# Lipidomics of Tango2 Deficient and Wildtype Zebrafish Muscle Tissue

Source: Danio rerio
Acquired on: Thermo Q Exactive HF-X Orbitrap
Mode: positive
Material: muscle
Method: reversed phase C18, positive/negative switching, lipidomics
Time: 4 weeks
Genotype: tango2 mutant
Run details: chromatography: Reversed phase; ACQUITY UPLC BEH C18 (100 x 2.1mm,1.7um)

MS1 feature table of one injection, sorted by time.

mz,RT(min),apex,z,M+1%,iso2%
706.5864,15.79,6.2e6,-,-,-
1027.8115,15.79,4.5e6,-,-,-
397.3678,15.79,4.0e6,-,-,-
1117.8905,15.79,3.9e6,-,-,-
965.8527,15.82,3.5e7,-,-,-
707.5982,15.82,2.4e7,1,47,-
985.8201,15.82,1.5e7,1,81,-
218.8232,15.82,1.4e7,-,-,-
951.7775,15.82,1.1e7,1,70,30
813.6551,15.82,7.9e6,-,-,-
1093.8940,15.82,5.9e6,-,-,-
1003.8064,15.82,4.7e6,1,77,-
1087.9454,15.82,3.8e6,-,-,-
623.5042,15.84,2.0e7,1,46,-
987.8341,15.84,1.7e7,1,65,-
1016.8702,15.84,8.9e6,-,-,-
986.8828,15.84,8.5e6,-,-,-
887.7467,15.84,5.4e6,-,-,-
679.5657,15.84,5.2e6,1,65,-
1092.8892,15.84,5.2e6,-,-,-
563.5403,15.86,5.1e7,1,42,-
595.5576,15.86,3.1e7,-,-,-
561.4886,15.86,1.7e7,1,38,-
948.8642,15.86,1.6e7,1,41,-
1082.9127,15.86,5.6e6,1,83,-
1085.9326,15.86,5.6e6,-,-,-
841.7627,15.86,4.8e6,-,-,-
647.5038,15.86,4.6e6,-,-,-
1751.6005,15.86,4.4e6,-,-,-
1773.5935,15.86,4.4e6,-,-,-
897.7864,15.88,7.7e7,-,-,-
871.7609,15.88,2.6e7,-,-,-
913.7627,15.88,2.3e7,1,60,19
868.7405,15.88,2.2e7,-,-,-
806.5706,15.88,1.7e7,-,-,-
836.8084,15.88,1.6e7,1,67,-
861.7740,15.88,1.5e7,-,-,-
907.7719,15.88,1.3e7,-,-,-
879.7455,15.88,1.3e7,1,79,-
595.4722,15.88,1.3e7,1,43,-
1769.6347,15.88,8.5e6,-,-,-
758.5700,15.88,8.0e6,-,-,-
1000.8943,15.88,8.0e6,-,-,-
780.5544,15.88,7.5e6,-,-,-
820.7379,15.88,7.3e6,1,39,-
832.7394,15.88,6.9e6,-,-,-
786.6021,15.88,6.0e6,-,-,-
1820.6642,15.88,6.0e6,-,-,-
613.5187,15.88,5.9e6,-,-,-
585.4876,15.88,5.6e6,-,-,-
702.6203,15.88,5.2e6,-,-,-
834.6003,15.88,5.0e6,-,-,-
616.5389,15.88,4.3e6,-,-,-
533.4146,15.88,3.9e6,-,-,-
845.7961,15.88,3.6e6,-,-,-
949.8193,15.91,4.5e7,-,-,-
950.8208,15.91,4.4e7,-,-,-
537.5240,15.91,3.1e7,1,39,-
939.7784,15.91,1.8e7,1,72,23
589.5553,15.91,1.4e7,1,51,-
965.7940,15.91,1.3e7,1,67,27
1884.5607,15.91,6.5e6,1,133,-
524.4762,15.91,6.0e6,-,-,-
535.5091,15.91,5.5e6,-,-,-
617.5508,15.93,7.2e7,1,45,-
673.6130,15.93,6.2e7,1,47,-
923.8035,15.93,6.0e7,1,92,-
997.8982,15.93,5.7e7,-,-,-
565.5558,15.93,3.7e7,1,42,-
587.5039,15.93,3.0e7,1,44,-
862.8250,15.93,1.7e7,1,66,-
974.8791,15.93,1.1e7,1,64,-
561.5242,15.93,1.0e7,1,45,-
697.6148,15.93,8.4e6,1,59,-
810.7924,15.93,8.2e6,-,-,-
709.6118,15.93,7.9e6,1,60,-
637.5192,15.93,6.8e6,-,-,-
973.8182,15.93,6.3e6,-,-,-
695.5976,15.93,6.1e6,-,-,-
548.4764,15.93,5.4e6,-,-,-
1084.9268,15.93,5.1e6,-,-,-
509.4933,15.93,4.8e6,-,-,-
1399.3174,15.93,4.7e6,1,90,-
1118.9024,15.93,3.9e6,-,-,-
882.7617,15.95,1.7e7,-,-,-
760.5862,15.95,1.5e7,1,54,-
807.5739,15.95,7.9e6,-,-,-
890.7254,15.95,7.8e6,1,59,-
853.7298,15.95,7.7e6,1,85,-
905.7563,15.95,7.6e6,1,87,-
946.7853,15.95,7.1e6,-,-,-
1148.9796,15.95,5.7e6,-,-,-
702.6494,15.95,3.8e6,-,-,-
675.6288,15.97,6.4e7,1,45,-
953.8518,15.97,2.9e7,-,-,-
975.8345,15.97,2.2e7,1,85,-
991.8091,15.97,8.1e6,1,59,-
617.5849,15.97,6.8e6,-,-,-
671.5977,16.00,6.0e7,1,46,-
1004.8663,16.00,1.4e7,-,-,-
551.5385,16.00,1.4e7,1,40,-
1003.8677,16.00,1.2e7,-,-,-
1025.8517,16.00,9.1e6,1,71,-
644.5703,16.00,8.4e6,-,-,-
593.5843,16.00,4.4e6,-,-,-
572.4760,16.00,4.2e6,-,-,-
894.7560,16.02,3.2e7,1,70,-
999.8381,16.02,1.4e7,1,62,46
721.6132,16.02,1.3e7,-,-,-
893.7454,16.02,8.7e6,-,-,-
693.5819,16.02,4.7e6,-,-,-
824.8083,16.02,4.6e6,-,-,-
523.5090,16.02,4.4e6,-,-,-
1807.6614,16.02,3.6e6,-,-,-
1046.9115,16.04,2.4e7,1,70,-
988.8953,16.04,1.6e7,1,57,-
782.5698,16.04,7.2e6,-,-,-
867.7313,16.04,6.4e6,-,-,-
842.7253,16.04,5.6e6,-,-,-
919.7612,16.04,5.1e6,-,-,-
788.6153,16.04,4.9e6,-,-,-
1075.0366,16.04,4.6e6,-,-,-
864.7105,16.04,4.0e6,-,-,-
953.7941,16.06,2.9e7,1,69,29
915.8371,16.06,2.3e7,-,-,-
922.8529,16.06,8.7e6,1,46,-
668.6177,16.06,5.5e6,-,-,-
979.8096,16.09,1.8e7,1,73,-
1847.6994,16.09,9.2e6,1,149,-
1002.9415,16.09,4.5e6,-,-,-
1810.6702,16.09,4.3e6,-,-,-
963.8349,16.11,6.0e7,1,71,-
927.7779,16.11,3.5e7,1,65,25
962.8817,16.11,2.7e7,1,40,16
895.8314,16.11,2.2e7,1,50,25
1795.6658,16.11,1.5e7,1,157,103
1821.6798,16.11,1.4e7,1,147,107
1873.7126,16.11,5.6e6,1,118,-
1800.6215,16.11,5.6e6,1,138,-
1837.6878,16.11,5.5e6,-,-,-
1826.6392,16.11,4.4e6,1,163,-
1852.6559,16.11,4.4e6,-,-,-
885.7883,16.13,2.5e7,-,-,-
369.3517,16.13,1.3e7,1,40,-
1769.6496,16.13,7.7e6,1,101,-
1784.6461,16.13,4.7e6,1,117,-
815.6706,16.15,2.2e7,1,72,22
711.6284,16.15,1.3e7,1,59,-
1811.6704,16.15,4.5e6,-,-,-
1060.9282,16.17,5.5e7,1,80,-
889.8216,16.17,3.8e7,-,-,-
1070.9025,16.17,1.4e7,-,-,-
1094.9050,16.17,1.2e7,1,99,-
218.8206,16.17,8.1e6,-,-,-
1086.9443,16.17,7.6e6,1,81,-
533.4146,16.17,4.7e6,-,-,-
582.5442,16.17,4.2e6,-,-,-
1098.9304,16.17,4.1e6,-,-,-
682.6542,16.17,3.6e6,-,-,-
1191.1220,16.20,4.8e7,1,79,35
967.8692,16.20,3.6e7,-,-,-
989.8487,16.20,3.3e7,1,70,-
1017.8818,16.20,1.4e7,-,-,-
1005.8229,16.20,1.1e7,1,73,-
1068.8897,16.20,8.6e6,1,94,-
733.6133,16.20,5.5e6,-,-,-
1044.8937,16.20,5.1e6,-,-,-
981.8153,16.20,5.0e6,-,-,-
1043.8945,16.20,3.8e6,-,-,-
654.5539,16.20,3.8e6,-,-,-
941.8539,16.22,3.2e7,-,-,-
789.6533,16.22,1.2e7,1,55,-
1014.9076,16.22,1.2e7,1,66,-
1039.8678,16.22,1.0e7,1,88,47
1040.9241,16.22,7.8e6,1,81,-
1055.8412,16.22,5.8e6,-,-,-
593.5508,16.24,7.4e7,1,42,-
537.4883,16.24,2.4e7,-,-,-
651.5353,16.24,1.6e7,-,-,-
993.8810,16.24,1.5e7,-,-,-
735.6293,16.24,1.3e7,1,59,-
707.5984,16.24,1.1e7,1,43,-
1029.8267,16.24,7.1e6,1,73,65
1013.8512,16.26,1.7e7,1,64,49
699.6295,16.26,1.1e7,1,53,-
1002.9038,16.29,1.4e7,-,-,-
968.8132,16.29,1.4e7,1,40,-
952.8378,16.31,4.1e7,-,-,-
591.5713,16.31,2.6e7,1,50,-
976.8934,16.31,1.7e7,1,52,-
864.8398,16.31,1.7e7,1,49,-
907.7753,16.31,6.7e6,-,-,-
1150.9942,16.31,6.5e6,1,73,-
869.7951,16.31,5.9e6,1,56,-
702.6522,16.31,5.2e6,-,-,-
1850.7185,16.31,4.6e6,1,56,-
1140.9920,16.31,3.6e6,-,-,-
675.6284,16.33,8.1e7,1,46,-
925.8195,16.33,5.8e7,-,-,-
941.7942,16.33,2.3e7,1,59,22
